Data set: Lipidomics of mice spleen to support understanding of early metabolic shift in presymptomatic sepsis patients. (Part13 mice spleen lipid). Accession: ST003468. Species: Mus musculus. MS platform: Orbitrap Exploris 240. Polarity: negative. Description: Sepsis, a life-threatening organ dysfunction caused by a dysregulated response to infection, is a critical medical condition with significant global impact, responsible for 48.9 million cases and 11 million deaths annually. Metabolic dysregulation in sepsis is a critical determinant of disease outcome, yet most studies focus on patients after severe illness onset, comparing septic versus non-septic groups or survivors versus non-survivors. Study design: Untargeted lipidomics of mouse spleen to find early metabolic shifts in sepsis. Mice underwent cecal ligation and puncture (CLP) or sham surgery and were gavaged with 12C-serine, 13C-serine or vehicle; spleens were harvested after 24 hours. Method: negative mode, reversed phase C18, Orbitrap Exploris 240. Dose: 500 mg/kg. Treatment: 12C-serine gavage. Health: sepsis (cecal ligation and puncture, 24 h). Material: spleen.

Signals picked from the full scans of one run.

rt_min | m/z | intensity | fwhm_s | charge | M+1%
13.31 | 1292.169 | 5.1e5 | 14 | 1 | 64
13.31 | 493.242 | 3.6e5 | 13 | 1 | 38
13.31 | 880.142 | 3.3e5 | 3 | - | -
13.31 | 210.950 | 2.3e5 | 20 | - | -
13.31 | 256.955 | 2.2e5 | 20 | - | -
13.31 | 607.328 | 2.0e5 | 14 | - | -
13.31 | 925.662 | 1.7e5 | 4 | - | -
13.31 | 885.635 | 1.4e5 | 6 | 1 | 81
13.31 | 421.226 | 1.4e5 | 20 | - | -
13.31 | 1039.208 | 1.4e5 | 5 | - | -
13.31 | 875.200 | 1.3e5 | 5 | - | -
13.31 | 446.905 | 1.3e5 | 8 | - | -
13.32 | 842.627 | 1.0e6 | 4 | 1 | 41
13.32 | 770.570 | 7.8e5 | 8 | 1 | 52
13.32 | 920.643 | 5.9e5 | 4 | 1 | 66
13.32 | 869.646 | 5.1e5 | 3 | 1 | 53
13.32 | 491.359 | 3.0e5 | 16 | 1 | 39
13.32 | 1024.178 | 2.2e5 | 3 | - | -
13.32 | 951.573 | 1.7e5 | 3 | - | -
13.32 | 1041.201 | 1.5e5 | 9 | 1 | 90
13.32 | 1040.212 | 1.5e5 | 4 | - | -
13.33 | 804.591 | 4.5e5 | 6 | 1 | 59
13.34 | 219.845 | 3.9e5 | 19 | - | -
13.34 | 492.109 | 1.7e5 | 14 | - | -
13.34 | 512.166 | 1.5e5 | 19 | - | -
13.35 | 688.588 | 6.3e5 | 5 | 1 | 42
13.35 | 678.558 | 2.7e5 | 4 | 1 | 53
13.35 | 705.578 | 1.9e5 | 3 | - | -
13.35 | 494.105 | 1.9e5 | 7 | - | -
13.36 | 502.137 | 2.9e5 | 9 | - | -
13.36 | 749.381 | 2.8e5 | 3 | - | -
13.36 | 747.384 | 2.8e5 | 3 | - | -
13.36 | 205.840 | 2.3e5 | 18 | - | -
13.36 | 261.892 | 2.1e5 | 8 | - | -
13.36 | 504.135 | 1.9e5 | 15 | - | -
13.36 | 215.868 | 1.7e5 | 15 | - | -
13.36 | 1260.135 | 1.5e5 | 7 | - | -
13.37 | 221.842 | 2.9e5 | 18 | - | -
13.37 | 1250.104 | 2.5e5 | 4 | - | -
13.37 | 1252.102 | 2.4e5 | 12 | 1 | 93
13.37 | 207.837 | 2.2e5 | 19 | - | -
13.37 | 1236.150 | 1.8e5 | 12 | 1 | 118
13.37 | 626.547 | 1.6e5 | 5 | 1 | 59
13.38 | 1291.169 | 5.6e5 | 14 | - | -
13.38 | 242.943 | 4.7e5 | 152 | - | -
13.38 | 609.557 | 4.6e5 | 6 | 1 | 34
13.38 | 1234.195 | 3.3e5 | 16 | - | -
13.38 | 1238.164 | 3.0e5 | 16 | 1 | 78
13.38 | 599.528 | 1.7e5 | 9 | - | -
13.38 | 1216.155 | 1.6e5 | 10 | - | -
13.38 | 1241.168 | 1.6e5 | 8 | 1 | 57
13.38 | 1117.056 | 1.3e5 | 4 | - | -
13.39 | 1120.208 | 6.7e5 | 6 | - | -
13.39 | 1162.218 | 6.2e5 | 3 | 1 | 110
13.39 | 1289.171 | 5.4e5 | 16 | - | -
13.39 | 1161.217 | 4.6e5 | 6 | - | -
13.39 | 310.931 | 3.2e5 | 21 | - | -
13.39 | 954.123 | 3.0e5 | 6 | 1 | 88
13.39 | 1152.026 | 2.7e5 | 5 | 1 | 91
13.39 | 796.585 | 2.4e5 | 6 | - | -
13.39 | 1150.027 | 2.4e5 | 5 | 1 | 64
13.39 | 1099.200 | 2.2e5 | 5 | - | -
13.39 | 846.608 | 2.0e5 | 3 | - | -
13.39 | 1174.194 | 1.8e5 | 5 | - | -
13.39 | 1242.075 | 1.8e5 | 4 | 1 | 91
13.39 | 1117.133 | 1.6e5 | 4 | - | -
13.39 | 239.949 | 1.6e5 | 19 | - | -
13.39 | 1235.156 | 1.4e5 | 14 | - | -
13.41 | 792.612 | 8.3e5 | 6 | 1 | 50
13.41 | 1180.204 | 5.8e5 | 12 | 1 | 62
13.41 | 1160.053 | 5.8e5 | 5 | 1 | 115
13.41 | 1155.186 | 5.7e5 | 5 | - | -
13.41 | 1170.085 | 4.6e5 | 5 | 1 | 85
13.41 | 1017.198 | 4.5e5 | 6 | - | -
13.41 | 221.025 | 3.2e5 | 21 | - | -
13.41 | 1157.178 | 2.4e5 | 17 | - | -
13.41 | 828.590 | 2.3e5 | 5 | - | -
13.41 | 1159.172 | 2.1e5 | 5 | - | -
13.41 | 1186.136 | 1.7e5 | 4 | - | -
13.41 | 1098.157 | 1.7e5 | 5 | 1 | 106
13.41 | 231.918 | 1.6e5 | 13 | - | -
13.41 | 1251.106 | 1.6e5 | 10 | - | -
13.41 | 372.901 | 1.5e5 | 15 | - | -
13.41 | 1225.181 | 1.4e5 | 4 | - | -
13.42 | 1061.138 | 1.0e6 | 5 | - | -
13.42 | 846.562 | 8.3e5 | 5 | 1 | 59
13.42 | 935.111 | 8.1e5 | 5 | 1 | 85
13.42 | 914.549 | 3.8e5 | 5 | 1 | 61
13.42 | 843.660 | 3.6e5 | 5 | 1 | 61
13.42 | 908.533 | 3.5e5 | 4 | 1 | 62
13.42 | 953.124 | 2.8e5 | 5 | - | -
13.42 | 836.534 | 2.1e5 | 4 | - | -
13.42 | 299.002 | 2.0e5 | 17 | - | -
13.42 | 860.598 | 2.0e5 | 6 | - | -
13.42 | 1132.135 | 1.3e5 | 5 | - | -
13.43 | 1213.156 | 3.3e5 | 18 | 1 | 76
13.43 | 870.562 | 2.1e5 | 4 | - | -
13.43 | 941.205 | 1.8e5 | 3 | - | -
13.43 | 343.994 | 1.7e5 | 21 | - | -
13.43 | 976.520 | 1.5e5 | 4 | - | -
13.44 | 1179.188 | 7.4e5 | 6 | - | -
13.44 | 1019.221 | 6.9e5 | 3 | 1 | 91
13.44 | 743.139 | 3.5e5 | 4 | - | -
13.44 | 808.586 | 2.8e5 | 4 | - | -
13.44 | 745.138 | 2.2e5 | 3 | - | -
13.45 | 995.259 | 6.0e5 | 3 | - | -
13.46 | 996.260 | 6.4e5 | 3 | 1 | 81
13.46 | 1178.777 | 4.8e5 | 4 | 1 | 70
13.46 | 910.654 | 2.7e5 | 5 | 1 | 67
13.46 | 1018.197 | 1.7e5 | 5 | - | -
13.46 | 1063.247 | 1.7e5 | 3 | - | -
13.46 | 508.876 | 1.5e5 | 19 | - | -
13.47 | 229.921 | 2.1e5 | 16 | - | -
13.47 | 217.866 | 1.4e5 | 17 | - | -
13.47 | 229.874 | 1.3e5 | 8 | - | -
13.48 | 692.339 | 8.0e5 | 3 | 1 | 24
13.48 | 818.627 | 3.7e5 | 8 | 1 | 63
13.48 | 1127.176 | 2.1e5 | 8 | - | -
13.48 | 446.906 | 1.7e5 | 8 | - | -
13.48 | 255.822 | 1.2e5 | 17 | - | -
13.49 | 1024.177 | 7.1e5 | 4 | - | -
13.49 | 1057.090 | 2.8e5 | 6 | 1 | 90
13.49 | 1243.074 | 2.3e5 | 3 | - | -
13.49 | 624.557 | 2.0e5 | 4 | - | -
13.49 | 1152.763 | 1.5e5 | 3 | - | -
13.49 | 1152.066 | 1.5e5 | 3 | - | -
13.50 | 1153.187 | 1.0e6 | 5 | - | -
13.50 | 1037.197 | 6.4e5 | 3 | 1 | 60
13.50 | 1151.188 | 6.1e5 | 12 | - | -
13.50 | 806.103 | 4.8e5 | 4 | - | -
13.50 | 1215.138 | 4.5e5 | 5 | 1 | 87
13.50 | 1206.098 | 3.8e5 | 4 | 1 | 90
13.50 | 881.140 | 3.4e5 | 3 | - | -
13.50 | 1156.185 | 3.1e5 | 7 | - | -
13.50 | 1214.135 | 2.9e5 | 3 | - | -
13.50 | 1204.101 | 2.8e5 | 3 | 1 | 91
13.50 | 1055.093 | 2.1e5 | 4 | - | -
13.50 | 1242.076 | 1.7e5 | 4 | - | -
13.50 | 1011.135 | 1.6e5 | 3 | - | -
13.50 | 844.642 | 1.4e5 | 5 | 1 | 80
13.50 | 1180.122 | 1.4e5 | 3 | - | -
13.50 | 1099.100 | 1.2e5 | 5 | - | -
13.51 | 249.978 | 7.2e5 | 25 | - | -
13.51 | 1126.174 | 3.2e5 | 5 | - | -
13.51 | 539.787 | 3.1e5 | 5 | - | -
13.51 | 702.544 | 2.4e5 | 4 | - | -
13.51 | 231.932 | 2.4e5 | 8 | - | -
13.51 | 1124.168 | 2.4e5 | 3 | 1 | 99
13.51 | 225.897 | 1.9e5 | 7 | - | -
13.51 | 297.153 | 1.8e5 | 21 | - | -
13.51 | 420.841 | 1.6e5 | 5 | - | -
13.51 | 1314.069 | 1.3e5 | 4 | - | -
13.51 | 1174.193 | 1.3e5 | 5 | - | -
13.51 | 368.889 | 1.2e5 | 8 | - | -
13.52 | 894.659 | 2.8e5 | 4 | - | -
13.52 | 365.884 | 1.3e5 | 13 | - | -
13.52 | 219.892 | 1.3e5 | 16 | - | -
13.54 | 1040.121 | 9.8e5 | 3 | 1 | 80
13.54 | 1032.091 | 7.4e5 | 3 | 1 | 76
13.54 | 1030.095 | 5.2e5 | 3 | - | -
13.54 | 1267.227 | 4.0e5 | 3 | 1 | 50
13.54 | 1050.153 | 3.3e5 | 3 | 1 | 87
13.54 | 1187.750 | 3.1e5 | 6 | 1 | 72
13.54 | 868.643 | 3.0e5 | 5 | - | -
13.54 | 1265.230 | 2.3e5 | 7 | 1 | 88
13.54 | 205.988 | 1.7e5 | 7 | - | -
13.54 | 461.116 | 1.7e5 | 6 | - | -
13.54 | 263.890 | 1.5e5 | 6 | - | -
13.55 | 593.122 | 9.3e5 | 4 | 1 | 59
13.55 | 833.189 | 4.7e5 | 3 | - | -
13.55 | 964.211 | 3.5e5 | 3 | - | -
13.55 | 378.918 | 3.0e5 | 9 | - | -
13.55 | 746.137 | 2.5e5 | 3 | - | -
13.55 | 848.577 | 2.3e5 | 5 | - | -
13.55 | 1159.163 | 1.8e5 | 13 | - | -
13.55 | 316.948 | 1.6e5 | 8 | - | -
13.56 | 835.187 | 3.6e5 | 3 | - | -
13.56 | 840.657 | 3.5e5 | 3 | 1 | 45
13.56 | 796.546 | 2.7e5 | 5 | 1 | 77
13.57 | 1128.175 | 8.7e5 | 3 | 1 | 103
13.57 | 1108.116 | 4.1e5 | 3 | 1 | 84
13.57 | 248.960 | 3.0e5 | 9 | - | -
13.58 | 949.163 | 3.6e5 | 3 | - | -
13.58 | 950.165 | 3.4e5 | 3 | - | -
13.58 | 1182.200 | 2.5e5 | 10 | - | -
13.58 | 872.683 | 2.5e5 | 4 | - | -
13.58 | 754.575 | 2.5e5 | 3 | - | -
13.59 | 804.591 | 9.8e5 | 5 | 1 | 64
13.59 | 921.150 | 3.8e5 | 3 | 1 | 80
13.59 | 909.636 | 3.0e5 | 5 | - | -
13.60 | 1276.206 | 8.1e5 | 6 | - | -
13.60 | 1073.166 | 6.1e5 | 6 | 1 | 34
13.60 | 1071.168 | 4.8e5 | 4 | 1 | 102
13.60 | 1002.598 | 4.5e5 | 5 | 1 | 81
13.60 | 1327.192 | 3.6e5 | 7 | - | -
13.60 | 1221.185 | 3.4e5 | 7 | - | -
13.60 | 1223.185 | 3.1e5 | 6 | - | -
13.60 | 846.561 | 2.6e5 | 6 | - | -
13.61 | 203.074 | 7.4e5 | 4 | - | -
13.61 | 878.216 | 6.5e5 | 3 | - | -
